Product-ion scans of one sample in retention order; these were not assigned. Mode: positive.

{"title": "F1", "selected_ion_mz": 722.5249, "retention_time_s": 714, "x": [138.036, 327.084, 328.067, 350.223, 427.293, 438.209, 451.208, 453.224, 467.233, 550.260, 579.350, 579.414, 580.367, 582.358, 587.184, 587.542, 604.547, 685.423, 705.515, 706.449, 706.508, 707.502], "h": [171, 202, 149, 207, 140, 142, 157, 506, 142, 178, 663, 164, 588, 140, 207, 294, 154, 241, 1000, 229, 737, 557]}

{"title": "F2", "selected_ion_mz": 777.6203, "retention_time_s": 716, "x": [146.981, 184.956, 229.106, 249.042, 281.055, 443.215, 457.048, 484.204, 521.263, 561.305, 579.384, 612.508, 615.250, 624.203, 647.315, 662.292, 678.373, 710.336, 760.454, 762.421, 774.627, 777.622], "h": [310, 224, 269, 371, 302, 273, 229, 294, 506, 379, 579, 233, 396, 245, 261, 249, 233, 233, 294, 441, 298, 1000]}

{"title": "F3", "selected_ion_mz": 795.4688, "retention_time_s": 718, "x": [114.062, 132.986, 195.008, 241.195, 510.238, 512.187, 636.286, 662.435, 692.332, 692.431, 727.486, 727.625, 728.392, 728.490, 729.499, 730.378, 730.524, 733.966, 762.437, 762.833, 764.428, 793.503], "h": [76, 74, 119, 54, 55, 55, 69, 56, 63, 79, 1000, 109, 56, 460, 102, 54, 57, 55, 112, 55, 51, 120]}

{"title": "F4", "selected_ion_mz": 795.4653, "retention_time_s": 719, "x": [101.066, 159.015, 170.108, 450.997, 451.204, 541.339, 547.322, 619.399, 620.397, 622.411, 625.518, 661.423, 727.358, 727.482, 728.484, 728.570, 729.439, 729.482, 733.960, 754.935, 763.416, 793.484], "h": [80, 53, 58, 61, 65, 65, 60, 158, 98, 57, 68, 52, 70, 1000, 276, 72, 56, 140, 50, 53, 132, 109]}

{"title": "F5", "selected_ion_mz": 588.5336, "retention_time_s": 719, "x": [95.085, 245.082, 283.268, 299.125, 344.077, 383.351, 424.122, 452.005, 489.947, 509.211, 548.933, 558.033, 586.513, 588.528], "h": [118, 89, 101, 44, 75, 115, 127, 98, 79, 133, 92, 79, 87, 1000]}

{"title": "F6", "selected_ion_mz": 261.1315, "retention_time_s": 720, "x": [161.633, 187.126, 230.876, 261.133], "h": [60, 86, 105, 1000]}

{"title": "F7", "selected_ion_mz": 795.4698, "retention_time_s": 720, "x": [195.007, 305.141, 339.303, 364.704, 547.300, 619.390, 620.393, 647.431, 694.493, 725.469, 727.268, 727.481, 728.489, 729.538, 730.503, 730.549, 733.968, 738.027, 762.439, 792.551, 793.469, 793.531], "h": [65, 44, 42, 46, 42, 80, 46, 48, 41, 46, 46, 1000, 589, 68, 103, 43, 57, 43, 106, 48, 63, 65]}

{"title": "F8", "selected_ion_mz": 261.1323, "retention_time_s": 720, "x": [162.094, 165.108, 183.081, 184.104, 191.157, 202.133, 210.890, 212.031, 261.135], "h": [85, 69, 72, 102, 71, 78, 158, 118, 1000]}

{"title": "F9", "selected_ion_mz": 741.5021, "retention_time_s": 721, "x": [117.093, 190.906, 194.998, 235.145, 271.243, 348.238, 371.237, 409.770, 429.269, 553.414, 574.989, 585.373, 607.471, 693.336, 697.468, 722.517, 728.920, 737.548, 738.692, 739.482, 739.656, 741.499], "h": [119, 105, 90, 82, 93, 78, 93, 84, 94, 118, 135, 60, 100, 99, 133, 87, 50, 47, 59, 131, 77, 1000]}

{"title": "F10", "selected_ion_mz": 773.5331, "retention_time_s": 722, "x": [194.969, 195.004, 195.119, 353.233, 405.126, 430.097, 571.492, 589.320, 599.824, 620.375, 633.391, 633.427, 634.391, 727.485, 728.482, 729.495, 730.496, 733.012, 762.408, 769.543, 770.519, 770.569], "h": [96, 171, 103, 76, 141, 77, 92, 75, 129, 88, 125, 89, 118, 153, 916, 1000, 217, 90, 72, 106, 99, 75]}

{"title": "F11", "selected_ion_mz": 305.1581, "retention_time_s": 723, "x": [213.144, 249.135, 305.158], "h": [113, 64, 1000]}

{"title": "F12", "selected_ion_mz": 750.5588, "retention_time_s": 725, "x": [327.078, 328.089, 453.221, 454.229, 455.224, 455.326, 565.349, 579.291, 579.360, 580.351, 580.386, 581.352, 704.503, 705.500, 705.922, 706.501, 706.986, 707.520, 729.518], "h": [232, 31, 224, 69, 26, 20, 21, 23, 651, 141, 71, 25, 21, 1000, 22, 509, 21, 154, 33]}

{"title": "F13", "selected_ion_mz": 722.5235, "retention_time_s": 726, "x": [201.157, 218.114, 319.205, 327.077, 328.078, 426.323, 453.218, 454.228, 466.998, 495.265, 526.324, 579.365, 580.374, 587.162, 661.417, 675.211, 681.473, 705.501, 706.512, 707.515, 719.466, 720.469], "h": [89, 89, 86, 323, 176, 94, 347, 116, 82, 82, 74, 774, 177, 75, 82, 78, 78, 1000, 369, 187, 114, 83]}

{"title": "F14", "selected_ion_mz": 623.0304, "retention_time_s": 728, "x": [168.001, 269.939, 290.924, 292.922, 331.953, 332.942, 349.977, 353.958, 371.970, 393.977, 395.976, 414.977, 415.970, 457.000, 475.998, 477.993, 540.007, 558.010, 610.703, 620.620, 621.415, 623.032], "h": [69, 83, 98, 74, 137, 84, 69, 69, 110, 88, 93, 90, 162, 76, 130, 231, 570, 156, 64, 67, 119, 1000]}

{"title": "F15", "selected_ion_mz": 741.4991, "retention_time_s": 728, "x": [141.055, 164.009, 179.170, 195.001, 264.238, 371.021, 382.204, 395.158, 409.036, 415.064, 472.993, 473.984, 482.998, 521.364, 575.495, 577.539, 674.412, 683.623, 710.285, 737.508, 738.453, 739.426], "h": [720, 528, 447, 1000, 478, 360, 472, 342, 379, 435, 323, 485, 441, 435, 323, 547, 379, 323, 522, 416, 366, 727]}

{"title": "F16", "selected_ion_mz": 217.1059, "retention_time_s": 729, "x": [107.082, 146.083, 159.080, 176.131, 190.100, 217.106], "h": [80, 79, 66, 91, 83, 1000]}

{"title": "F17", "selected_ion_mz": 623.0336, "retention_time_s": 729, "x": [125.996, 186.965, 205.981, 247.934, 289.943, 351.963, 352.951, 353.960, 393.970, 411.985, 413.976, 415.965, 455.982, 475.998, 477.986, 478.996, 540.003, 541.011, 558.016, 559.030, 621.412, 623.032], "h": [66, 50, 52, 71, 83, 78, 49, 64, 222, 58, 74, 96, 138, 154, 144, 102, 611, 203, 144, 84, 76, 1000]}

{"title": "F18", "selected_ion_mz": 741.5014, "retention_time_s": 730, "x": [95.084, 120.968, 151.115, 164.009, 195.003, 213.033, 226.874, 239.233, 279.896, 284.812, 398.318, 415.213, 439.311, 577.526, 578.417, 588.272, 599.499, 600.499, 630.858, 697.478, 698.494, 741.496], "h": [93, 93, 106, 351, 226, 92, 70, 73, 77, 67, 90, 71, 90, 341, 77, 73, 149, 103, 76, 75, 92, 1000]}

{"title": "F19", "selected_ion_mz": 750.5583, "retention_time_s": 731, "x": [113.130, 164.009, 215.092, 231.043, 246.241, 251.039, 327.077, 341.172, 453.203, 454.197, 454.226, 564.506, 570.523, 577.522, 579.356, 580.357, 580.456, 620.368, 705.499, 706.502, 707.488, 707.842], "h": [48, 86, 53, 53, 48, 40, 151, 40, 152, 41, 51, 68, 38, 50, 509, 292, 39, 44, 1000, 481, 196, 45]}

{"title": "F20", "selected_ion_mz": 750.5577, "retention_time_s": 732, "x": [102.054, 142.945, 166.917, 176.996, 265.257, 272.913, 327.084, 413.192, 448.714, 453.221, 454.202, 579.357, 579.737, 580.365, 705.501, 705.738, 706.383, 706.450, 706.506, 707.507, 747.494, 748.491], "h": [36, 38, 42, 40, 40, 47, 72, 36, 46, 246, 35, 390, 36, 92, 1000, 44, 35, 55, 408, 120, 45, 47]}

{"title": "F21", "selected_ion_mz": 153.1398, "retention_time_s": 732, "x": [96.086, 121.076, 122.089, 123.081, 135.030, 135.091, 136.094, 153.139], "h": [121, 102, 97, 69, 96, 91, 240, 1000]}

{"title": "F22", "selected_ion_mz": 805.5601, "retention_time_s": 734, "x": [101.073, 138.920, 158.967, 198.974, 200.951, 226.953, 256.944, 299.123, 309.174, 331.121, 412.853, 504.253, 512.931, 528.707, 532.857, 533.485, 599.521, 651.171, 667.018, 736.532, 741.478, 784.123], "h": [1000, 43, 168, 61, 61, 128, 47, 64, 48, 50, 44, 64, 43, 50, 65, 56, 53, 62, 78, 51, 46, 56]}

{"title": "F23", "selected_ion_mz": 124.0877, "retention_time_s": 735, "x": [96.083, 124.088], "h": [117, 1000]}

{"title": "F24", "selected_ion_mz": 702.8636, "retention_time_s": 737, "x": [120.997, 121.101, 158.965, 178.152, 226.951, 243.105, 427.869, 430.850, 453.229, 480.981, 563.507, 578.323, 579.351, 580.405, 630.417, 635.048, 635.198, 678.585, 678.768, 679.744, 683.130, 700.468], "h": [120, 115, 122, 199, 1000, 112, 113, 113, 180, 110, 198, 233, 191, 174, 115, 116, 142, 124, 159, 141, 110, 156]}

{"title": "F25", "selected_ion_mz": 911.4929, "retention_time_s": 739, "x": [123.120, 195.008, 230.122, 256.956, 282.276, 330.995, 349.004, 350.015, 430.791, 444.716, 471.666, 510.200, 538.738, 563.503, 564.513, 565.517, 589.506, 652.633, 687.386, 694.898, 845.451, 911.481], "h": [100, 102, 75, 122, 105, 129, 1000, 102, 72, 63, 73, 98, 74, 284, 134, 70, 125, 66, 62, 65, 70, 172]}

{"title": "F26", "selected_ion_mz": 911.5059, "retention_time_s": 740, "x": [206.896, 216.929, 226.943, 247.026, 274.970, 330.999, 348.970, 349.004, 349.062, 350.010, 354.914, 426.679, 517.431, 550.896, 563.494, 564.445, 564.505, 566.557, 580.620, 586.466, 589.510, 911.497], "h": [103, 152, 140, 102, 127, 119, 106, 1000, 117, 147, 185, 99, 109, 96, 197, 117, 139, 132, 114, 117, 166, 107]}

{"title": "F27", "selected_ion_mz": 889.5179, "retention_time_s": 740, "x": [133.090, 184.071, 238.850, 240.851, 283.842, 291.001, 313.275, 325.273, 327.296, 419.041, 428.180, 488.853, 543.314, 563.507, 564.527, 607.728, 609.650, 798.929, 805.045, 873.057, 873.661, 886.996], "h": [215, 120, 97, 98, 105, 123, 186, 129, 111, 108, 113, 104, 101, 1000, 390, 107, 124, 145, 137, 103, 108, 97]}

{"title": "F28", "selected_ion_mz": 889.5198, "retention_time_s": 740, "x": [111.079, 135.115, 137.143, 158.967, 216.924, 229.049, 245.102, 251.235, 283.937, 302.815, 311.251, 313.290, 341.026, 347.306, 563.499, 564.503, 609.496, 644.005, 681.007, 723.465, 748.937, 788.928], "h": [113, 147, 141, 207, 195, 126, 113, 177, 136, 129, 139, 139, 122, 126, 1000, 432, 109, 151, 121, 164, 176, 113]}

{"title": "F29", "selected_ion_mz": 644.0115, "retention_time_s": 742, "x": [107.968, 171.033, 177.115, 224.861, 224.976, 250.858, 271.956, 289.122, 297.170, 303.867, 314.979, 399.784, 400.144, 408.163, 437.879, 466.239, 515.182, 582.995, 583.028, 587.195, 596.002, 644.005], "h": [144, 112, 78, 109, 178, 146, 105, 122, 100, 91, 126, 111, 115, 94, 100, 91, 82, 114, 100, 93, 125, 1000]}

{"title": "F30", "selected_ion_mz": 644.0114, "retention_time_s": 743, "x": [116.091, 177.113, 238.903, 242.833, 248.873, 272.871, 286.890, 321.804, 384.327, 395.729, 427.707, 429.312, 510.195, 517.226, 522.752, 523.798, 542.655, 554.210, 568.678, 588.329, 641.552, 644.008], "h": [159, 111, 125, 135, 117, 130, 135, 117, 156, 117, 129, 166, 101, 143, 151, 106, 166, 108, 117, 323, 141, 1000]}

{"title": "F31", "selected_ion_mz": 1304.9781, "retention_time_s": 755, "x": [141.888, 248.908, 264.859, 433.803, 585.950, 622.031, 623.636, 683.954, 684.164, 685.957, 701.960, 702.954, 703.960, 704.964, 711.955, 712.967, 713.962, 773.637, 795.674, 851.920, 1255.980, 1304.970], "h": [60, 57, 44, 47, 52, 52, 50, 221, 47, 86, 1000, 146, 472, 139, 229, 95, 127, 52, 49, 50, 54, 249]}

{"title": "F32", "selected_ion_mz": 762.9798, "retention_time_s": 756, "x": [246.869, 477.995, 483.912, 502.010, 540.004, 541.010, 593.875, 602.026, 615.955, 655.971, 676.964, 677.967, 678.971, 695.900, 695.968, 696.973, 721.018, 721.955, 723.959, 737.949, 739.956, 741.960], "h": [66, 95, 78, 75, 380, 74, 68, 198, 85, 66, 65, 1000, 304, 67, 440, 65, 66, 960, 65, 83, 354, 75]}

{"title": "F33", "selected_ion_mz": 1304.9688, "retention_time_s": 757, "x": [376.832, 415.680, 479.780, 510.360, 622.028, 683.957, 685.964, 701.962, 702.083, 702.969, 703.955, 705.997, 711.890, 711.958, 712.991, 713.961, 721.985, 751.356, 815.510, 851.040, 851.912, 1161.513], "h": [63, 58, 56, 83, 133, 250, 59, 1000, 68, 248, 419, 120, 82, 367, 109, 215, 98, 73, 84, 88, 101, 57]}

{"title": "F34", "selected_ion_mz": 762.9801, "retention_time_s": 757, "x": [173.985, 249.839, 415.986, 499.045, 539.970, 540.014, 541.953, 547.927, 595.968, 602.027, 677.966, 678.970, 693.953, 695.973, 696.989, 701.931, 705.999, 713.983, 721.953, 722.958, 723.957, 739.969], "h": [75, 74, 113, 65, 72, 130, 67, 84, 69, 225, 1000, 81, 101, 450, 139, 84, 88, 65, 911, 82, 104, 253]}

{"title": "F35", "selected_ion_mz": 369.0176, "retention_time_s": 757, "x": [100.979, 120.976, 134.986, 158.926, 199.966, 201.863, 205.887, 222.869, 235.896, 243.975, 273.020, 276.849, 288.986, 294.797, 300.992, 324.902, 327.177], "h": [815, 556, 525, 734, 1000, 463, 481, 432, 426, 519, 556, 457, 463, 531, 704, 512, 525]}

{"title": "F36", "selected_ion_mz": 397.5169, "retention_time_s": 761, "x": [113.966, 115.960, 133.972, 151.978, 161.938, 212.985, 227.930, 228.918, 229.922, 247.934, 252.933, 257.114, 288.929, 289.144, 290.930, 309.954, 329.967, 330.944, 331.955, 352.942, 375.959, 393.971], "h": [530, 1000, 612, 112, 109, 108, 139, 141, 162, 112, 130, 117, 147, 115, 258, 123, 117, 113, 167, 155, 140, 276]}

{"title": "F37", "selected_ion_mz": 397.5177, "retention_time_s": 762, "x": [115.960, 116.964, 117.960, 131.974, 131.995, 133.972, 229.920, 247.894, 255.965, 256.955, 298.973, 307.977, 308.968, 316.977, 318.981, 326.887, 331.960, 336.979, 338.985, 373.963, 375.957, 393.968], "h": [1000, 195, 142, 212, 149, 406, 140, 143, 153, 139, 197, 276, 153, 202, 245, 147, 206, 256, 256, 170, 175, 162]}

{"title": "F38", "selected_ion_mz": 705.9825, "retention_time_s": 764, "x": [309.319, 344.866, 346.879, 370.805, 380.906, 395.794, 431.896, 448.821, 479.760, 525.106, 527.728, 540.022, 586.604, 587.090, 588.663, 602.015, 602.056, 621.993, 622.029, 644.006, 645.011, 705.992], "h": [169, 127, 127, 129, 161, 119, 154, 137, 192, 152, 194, 175, 140, 161, 135, 313, 369, 123, 198, 1000, 308, 560]}

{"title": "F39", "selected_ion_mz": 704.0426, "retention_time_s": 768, "x": [186.902, 193.198, 214.936, 239.098, 262.945, 266.878, 311.171, 336.955, 371.767, 395.969, 413.975, 425.139, 540.017, 561.233, 599.974, 602.028, 618.763, 619.877, 644.007, 644.168, 645.027, 685.956], "h": [169, 216, 169, 143, 128, 128, 120, 99, 158, 130, 161, 130, 101, 167, 191, 326, 124, 154, 1000, 107, 248, 263]}

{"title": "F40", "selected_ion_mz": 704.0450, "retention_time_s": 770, "x": [248.934, 280.828, 383.904, 429.116, 445.086, 447.835, 532.150, 547.757, 551.348, 570.757, 582.013, 602.017, 603.974, 622.021, 624.063, 640.962, 644.004, 645.003, 679.971, 683.974, 695.951, 696.001], "h": [69, 100, 141, 89, 83, 85, 94, 59, 106, 71, 155, 89, 81, 79, 57, 55, 1000, 243, 70, 44, 61, 98]}

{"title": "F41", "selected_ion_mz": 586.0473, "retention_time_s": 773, "x": [168.983, 206.969, 226.973, 260.884, 297.826, 334.871, 340.977, 356.919, 390.896, 415.768, 426.781, 475.997, 476.039, 498.410, 501.049, 503.084, 524.182, 526.073, 530.056, 540.013, 558.020, 586.051], "h": [103, 101, 144, 108, 92, 144, 140, 110, 86, 97, 92, 227, 113, 103, 189, 137, 112, 94, 88, 108, 1000, 232]}

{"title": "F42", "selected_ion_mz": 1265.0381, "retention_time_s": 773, "x": [410.813, 474.741, 487.764, 488.774, 520.087, 560.713, 594.889, 614.784, 622.020, 623.016, 644.007, 645.014, 645.461, 719.992, 888.451, 911.142, 1079.537, 1082.525, 1131.226, 1247.610, 1249.250], "h": [77, 56, 111, 76, 60, 65, 214, 70, 157, 77, 1000, 319, 41, 93, 66, 76, 89, 86, 91, 60, 59]}

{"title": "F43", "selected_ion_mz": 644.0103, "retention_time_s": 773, "x": [317.002, 395.960, 420.942, 430.805, 436.752, 475.993, 496.947, 542.021, 557.713, 563.016, 577.866, 579.937, 602.027, 603.054, 617.991, 620.966, 622.075, 639.973, 640.483, 640.992, 641.499, 644.013], "h": [122, 89, 76, 62, 81, 114, 117, 76, 75, 66, 104, 65, 564, 95, 94, 88, 70, 67, 71, 81, 98, 1000]}

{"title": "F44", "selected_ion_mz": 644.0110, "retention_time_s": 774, "x": [245.948, 248.981, 317.152, 342.867, 371.944, 375.873, 389.822, 415.745, 432.886, 436.983, 459.974, 468.743, 506.894, 509.713, 520.008, 525.669, 585.025, 587.114, 602.031, 602.084, 622.010, 644.011], "h": [96, 111, 74, 75, 88, 86, 72, 121, 95, 72, 75, 71, 91, 95, 92, 72, 99, 77, 799, 79, 124, 1000]}

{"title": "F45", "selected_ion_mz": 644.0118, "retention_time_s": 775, "x": [149.061, 168.001, 176.103, 186.963, 287.075, 336.816, 347.099, 367.301, 411.144, 428.176, 455.986, 501.001, 514.719, 521.992, 535.775, 538.004, 543.004, 563.003, 599.956, 602.017, 603.025, 644.009], "h": [48, 87, 83, 42, 62, 46, 63, 35, 40, 49, 50, 64, 83, 52, 83, 39, 48, 53, 67, 386, 68, 1000]}

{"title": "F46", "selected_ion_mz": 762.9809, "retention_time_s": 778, "x": [302.854, 329.398, 378.953, 393.975, 477.992, 500.762, 540.012, 582.006, 602.023, 622.038, 642.459, 665.962, 677.966, 678.238, 678.970, 695.974, 696.990, 697.961, 719.951, 721.958, 739.959, 740.964], "h": [119, 138, 151, 143, 120, 138, 261, 163, 545, 296, 138, 135, 646, 139, 356, 521, 213, 143, 162, 1000, 444, 167]}

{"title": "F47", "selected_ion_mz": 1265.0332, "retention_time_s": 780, "x": [310.890, 326.834, 417.742, 520.661, 556.723, 587.623, 620.658, 622.023, 622.071, 623.053, 643.938, 644.013, 644.373, 645.020, 705.994, 729.932, 739.941, 862.072, 940.844, 1027.674, 1144.755, 1172.727], "h": [61, 64, 57, 49, 97, 47, 71, 109, 61, 57, 73, 1000, 83, 154, 56, 56, 62, 68, 71, 71, 58, 69]}

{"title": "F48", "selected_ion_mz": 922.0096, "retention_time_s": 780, "x": [223.988, 301.084, 301.140, 302.882, 303.128, 304.175, 459.091, 623.030, 637.009, 691.291, 709.938, 711.901, 712.931, 713.920, 729.935, 737.964, 750.381, 796.530, 816.937, 856.043, 866.492, 922.007], "h": [102, 126, 96, 79, 102, 109, 88, 80, 101, 90, 128, 227, 69, 117, 171, 75, 88, 82, 105, 80, 88, 1000]}

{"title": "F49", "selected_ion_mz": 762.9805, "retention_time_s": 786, "x": [182.974, 290.009, 328.966, 485.910, 502.001, 564.021, 602.019, 610.008, 622.025, 677.856, 677.960, 678.971, 693.968, 695.686, 695.970, 720.937, 721.954, 722.947, 737.982, 739.940, 739.980, 740.941], "h": [123, 118, 118, 195, 149, 160, 386, 134, 132, 131, 1000, 212, 124, 131, 546, 142, 798, 304, 157, 132, 186, 165]}

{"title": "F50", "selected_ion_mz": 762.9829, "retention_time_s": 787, "x": [140.074, 146.081, 317.137, 328.999, 500.821, 539.999, 587.943, 602.022, 622.027, 622.089, 675.979, 677.957, 678.971, 679.951, 694.491, 695.969, 705.978, 709.930, 721.945, 722.957, 723.949, 739.964], "h": [109, 121, 115, 103, 111, 219, 83, 165, 141, 89, 139, 1000, 184, 120, 80, 262, 100, 81, 612, 133, 83, 195]}

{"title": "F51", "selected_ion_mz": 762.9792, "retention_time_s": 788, "x": [288.945, 308.251, 415.994, 501.936, 540.010, 547.940, 564.026, 602.029, 622.029, 637.966, 675.962, 677.963, 678.966, 679.005, 693.970, 695.983, 696.975, 705.998, 721.962, 722.950, 739.965, 740.974], "h": [89, 103, 102, 88, 231, 127, 90, 208, 195, 117, 212, 1000, 102, 87, 104, 538, 111, 91, 502, 219, 176, 129]}

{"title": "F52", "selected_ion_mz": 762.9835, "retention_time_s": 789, "x": [288.996, 289.945, 353.840, 455.997, 520.008, 540.025, 564.024, 602.030, 603.034, 622.056, 629.962, 656.001, 657.939, 676.972, 677.967, 678.962, 695.978, 696.984, 721.953, 722.968, 739.974, 740.960], "h": [93, 92, 100, 230, 113, 184, 135, 596, 167, 94, 101, 101, 97, 143, 1000, 281, 673, 242, 613, 210, 315, 162]}

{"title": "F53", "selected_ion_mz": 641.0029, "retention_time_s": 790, "x": [214.926, 257.995, 264.933, 266.913, 276.997, 347.068, 352.852, 373.969, 418.860, 448.936, 472.827, 540.028, 542.676, 581.027, 582.033, 599.950, 601.947, 602.021, 603.003, 603.026, 622.014, 640.996], "h": [131, 70, 95, 112, 67, 122, 117, 83, 113, 80, 127, 69, 96, 91, 67, 91, 83, 1000, 69, 83, 84, 67]}

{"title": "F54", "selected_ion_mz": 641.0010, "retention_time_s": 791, "x": [225.960, 287.944, 373.976, 407.199, 415.962, 518.010, 519.025, 520.830, 521.079, 526.110, 539.993, 547.692, 557.982, 562.017, 580.144, 582.004, 602.014, 603.030, 604.039, 617.956, 622.029], "h": [125, 146, 79, 83, 202, 135, 142, 54, 137, 137, 98, 110, 102, 83, 81, 137, 1000, 390, 210, 167, 161]}

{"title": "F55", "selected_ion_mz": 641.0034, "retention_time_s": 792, "x": [230.891, 233.112, 320.993, 339.018, 343.881, 359.269, 399.789, 432.814, 432.995, 433.340, 518.001, 520.650, 541.995, 542.072, 562.027, 562.250, 582.005, 602.025, 603.056, 604.022, 619.972, 637.992], "h": [285, 166, 162, 159, 137, 96, 232, 100, 98, 155, 159, 139, 118, 171, 102, 146, 182, 1000, 223, 130, 203, 125]}

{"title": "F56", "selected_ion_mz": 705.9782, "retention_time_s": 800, "x": [187.027, 324.901, 351.958, 489.712, 497.110, 498.771, 519.002, 539.987, 544.896, 555.962, 575.982, 582.007, 602.021, 613.938, 622.030, 644.014, 645.029, 660.007, 681.000, 685.978, 686.034, 705.985], "h": [110, 159, 72, 163, 74, 135, 105, 78, 65, 72, 140, 110, 312, 90, 75, 1000, 96, 85, 71, 270, 94, 499]}

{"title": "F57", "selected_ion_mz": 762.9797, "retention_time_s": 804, "x": [339.217, 413.969, 529.941, 540.014, 564.043, 602.027, 603.041, 609.643, 641.544, 644.029, 677.969, 678.977, 680.993, 695.967, 695.995, 696.975, 705.974, 721.948, 722.965, 738.051, 739.970, 762.987], "h": [117, 158, 134, 150, 153, 424, 232, 130, 126, 140, 1000, 201, 130, 393, 573, 150, 193, 303, 199, 134, 352, 140]}

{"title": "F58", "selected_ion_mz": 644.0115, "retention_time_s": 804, "x": [163.001, 168.004, 269.940, 289.937, 329.957, 413.902, 414.985, 456.427, 459.971, 502.665, 542.028, 558.977, 559.927, 563.008, 582.001, 582.023, 602.018, 603.022, 617.944, 623.995, 639.978, 644.019], "h": [58, 68, 88, 83, 101, 79, 53, 89, 77, 57, 58, 59, 52, 83, 67, 75, 367, 58, 87, 68, 172, 1000]}

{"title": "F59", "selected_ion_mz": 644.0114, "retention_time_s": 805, "x": [202.874, 233.010, 311.285, 395.979, 422.073, 436.979, 455.993, 465.880, 486.939, 493.747, 524.718, 529.833, 540.008, 562.002, 582.018, 599.948, 602.013, 604.021, 639.897, 639.962, 639.993, 640.991], "h": [184, 178, 144, 164, 258, 195, 124, 167, 121, 167, 172, 175, 172, 356, 161, 287, 1000, 138, 138, 158, 124, 164]}

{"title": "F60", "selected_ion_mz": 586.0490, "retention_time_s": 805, "x": [125.995, 140.062, 226.973, 270.891, 275.838, 333.957, 357.958, 393.966, 398.476, 399.789, 429.741, 455.980, 457.972, 476.003, 495.996, 524.077, 557.945, 558.022, 558.374, 559.029], "h": [74, 84, 51, 152, 144, 119, 107, 86, 51, 130, 107, 107, 134, 267, 144, 101, 93, 1000, 82, 323]}

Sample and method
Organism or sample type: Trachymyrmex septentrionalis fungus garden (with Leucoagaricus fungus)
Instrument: maXis
Study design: Fungus gardens of the ant Trachymyrmex septentrionalis were collected from colonies at several sites and extracted with dichloromethane-methanol. The study is a survey of fungus garden chemistry by LC-MS/MS, with solvent blanks and standard mixes as controls.
Material: fungus garden
Method: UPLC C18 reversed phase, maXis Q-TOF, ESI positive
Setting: North Carolina (colony collection site)
Latitude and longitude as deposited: 34.68 N, 78.60 W
Health: healthy
Extract: dichloromethane-methanol 2:1
Data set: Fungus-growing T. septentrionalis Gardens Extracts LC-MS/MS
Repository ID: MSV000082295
